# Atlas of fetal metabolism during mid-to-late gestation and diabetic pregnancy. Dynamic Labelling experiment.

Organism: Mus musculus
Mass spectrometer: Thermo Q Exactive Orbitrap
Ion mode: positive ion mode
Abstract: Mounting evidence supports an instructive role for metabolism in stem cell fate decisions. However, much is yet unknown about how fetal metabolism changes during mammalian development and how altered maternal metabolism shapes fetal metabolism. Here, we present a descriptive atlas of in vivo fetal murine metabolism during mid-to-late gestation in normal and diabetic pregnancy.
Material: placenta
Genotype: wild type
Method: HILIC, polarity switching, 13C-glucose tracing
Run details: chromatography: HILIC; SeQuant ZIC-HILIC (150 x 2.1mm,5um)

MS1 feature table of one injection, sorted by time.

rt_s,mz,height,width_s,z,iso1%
477,254.018,3.1e4,12,-,-
477,73.040,3.0e4,12,-,-
477,330.072,3.0e4,15,-,-
477,448.120,2.9e4,12,-,-
477,252.107,2.8e4,15,-,-
477,226.037,2.7e4,12,-,-
477,172.072,2.5e4,15,-,-
477,112.116,2.4e4,44,-,-
477,331.110,2.0e4,28,-,-
477,269.114,1.9e4,12,-,-
477,348.012,1.1e4,19,-,-
480,315.079,8.0e4,31,-,-
480,186.077,8.0e4,9,-,-
480,260.026,5.9e4,12,-,-
480,170.042,5.9e4,12,-,-
480,189.098,4.8e4,12,-,-
480,164.091,4.6e4,12,-,-
480,306.129,3.3e4,15,-,-
480,246.156,3.0e4,25,-,-
480,146.081,2.0e4,96,-,-
480,381.078,2.0e4,25,-,-
480,359.147,1.5e4,15,-,-
483,115.087,9.7e4,12,-,-
483,218.150,7.3e4,22,-,-
483,114.055,6.7e4,12,-,-
483,168.069,4.4e4,109,-,-
483,156.963,4.2e4,12,-,-
483,425.043,4.1e4,19,-,-
483,133.097,3.2e4,12,-,-
483,141.066,2.8e4,12,-,-
483,130.097,2.8e4,19,-,-
483,195.087,1.8e4,86,-,-
483,160.097,1.7e4,44,-,-
486,116.071,1.2e5,25,-,-
486,86.097,6.1e4,19,-,-
486,276.166,2.5e4,31,-,-
486,290.268,1.9e4,28,-,-
486,184.107,1.7e4,19,-,-
486,161.128,1.5e4,41,-,-
486,113.060,1.2e4,67,-,-
